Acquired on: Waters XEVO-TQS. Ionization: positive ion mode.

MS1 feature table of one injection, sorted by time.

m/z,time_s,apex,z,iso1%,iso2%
161.218,231,2.7e6,-,-,-
158.080,231,2.7e6,-,-,-
194.965,231,2.5e6,-,-,-
149.947,231,2.5e6,-,-,-
236.587,231,2.2e6,-,-,-
100.445,231,2.1e6,-,-,-
311.184,231,1.9e6,-,-,-
370.859,231,1.9e6,-,-,-
74.187,233,4.1e6,-,-,-
758.897,233,2.4e6,-,-,-
74.315,236,2.8e6,-,-,-
117.864,236,2.7e6,-,-,-
759.089,236,2.6e6,-,-,-
118.184,236,2.5e6,-,-,-
760.113,236,2.5e6,-,-,-
223.140,236,2.3e6,-,-,-
128.878,236,2.2e6,-,-,-
117.992,236,2.2e6,-,-,-
199.191,236,2.0e6,-,-,-
759.601,236,1.7e6,-,-,-
170.759,238,4.2e6,-,-,-
238.957,238,2.9e6,-,-,-
199.127,238,2.8e6,-,-,-
283.267,238,2.1e6,-,-,-
282.819,238,2.1e6,-,-,-
73.803,240,4.7e6,-,-,-
236.972,240,3.7e6,-,-,-
226.662,240,3.1e6,-,-,-
217.185,240,2.8e6,-,-,-
237.356,240,2.5e6,-,-,-
73.547,240,2.4e6,-,-,-
239.085,240,2.4e6,-,-,-
216.993,240,2.2e6,-,-,-
122.282,240,2.2e6,-,-,-
88.085,240,2.1e6,-,-,-
148.538,240,2.1e6,-,-,-
151.164,240,1.9e6,-,-,-
293.640,240,1.6e6,-,-,-
193.812,242,3.0e6,-,-,-
219.042,242,2.6e6,-,-,-
182.222,242,2.6e6,-,-,-
88.020,242,2.3e6,-,-,-
148.987,242,2.1e6,-,-,-
760.049,242,2.1e6,-,-,-
352.995,244,4.8e6,-,-,-
353.251,244,3.9e6,-,-,-
170.951,244,3.2e6,-,-,-
239.213,244,2.5e6,-,-,-
128.942,244,2.0e6,-,-,-
324.759,244,1.7e6,-,-,-
467.218,246,4.7e6,-,-,-
353.315,246,4.1e6,-,-,-
352.803,246,3.6e6,-,-,-
217.121,246,3.3e6,-,-,-
223.909,246,2.8e6,-,-,-
195.093,246,2.6e6,-,-,-
149.755,246,2.5e6,-,-,-
758.769,246,2.4e6,-,-,-
295.689,246,2.1e6,-,-,-
222.244,248,3.6e6,-,-,-
221.924,248,3.5e6,-,-,-
182.286,248,2.4e6,-,-,-
178.572,250,4.1e6,-,-,-
87.956,250,2.7e6,-,-,-
199.063,250,2.4e6,-,-,-
148.666,250,2.1e6,-,-,-
161.154,250,2.1e6,-,-,-
222.500,250,1.8e6,-,-,-
179.084,252,5.0e6,-,-,-
109.282,252,4.7e6,-,-,-
108.642,252,4.5e6,-,-,-
109.026,252,4.5e6,-,-,-
178.956,252,4.4e6,-,-,-
178.828,252,4.2e6,-,-,-
122.603,252,3.7e6,-,-,-
179.212,252,3.5e6,-,-,-
179.340,252,2.9e6,-,-,-
178.764,252,2.7e6,-,-,-
281.154,252,2.5e6,-,-,-
183.054,252,1.9e6,-,-,-
179.020,254,4.3e6,-,-,-
73.867,254,3.8e6,-,-,-
179.404,254,2.8e6,-,-,-
121.770,254,2.7e6,-,-,-
281.282,254,2.6e6,-,-,-
238.765,254,2.4e6,-,-,-
194.005,254,2.3e6,-,-,-
759.153,254,2.3e6,-,-,-
216.737,254,2.3e6,-,-,-
194.261,256,3.7e6,-,-,-
224.165,256,3.5e6,-,-,-
179.276,256,3.5e6,-,-,-
281.218,256,2.9e6,-,-,-
147.834,256,2.7e6,-,-,-
149.179,256,2.6e6,-,-,-
222.372,256,2.6e6,-,-,-
194.453,256,2.6e6,-,-,-
149.883,256,2.4e6,-,-,-
160.770,256,2.1e6,-,-,-
238.957,256,2.1e6,-,-,-
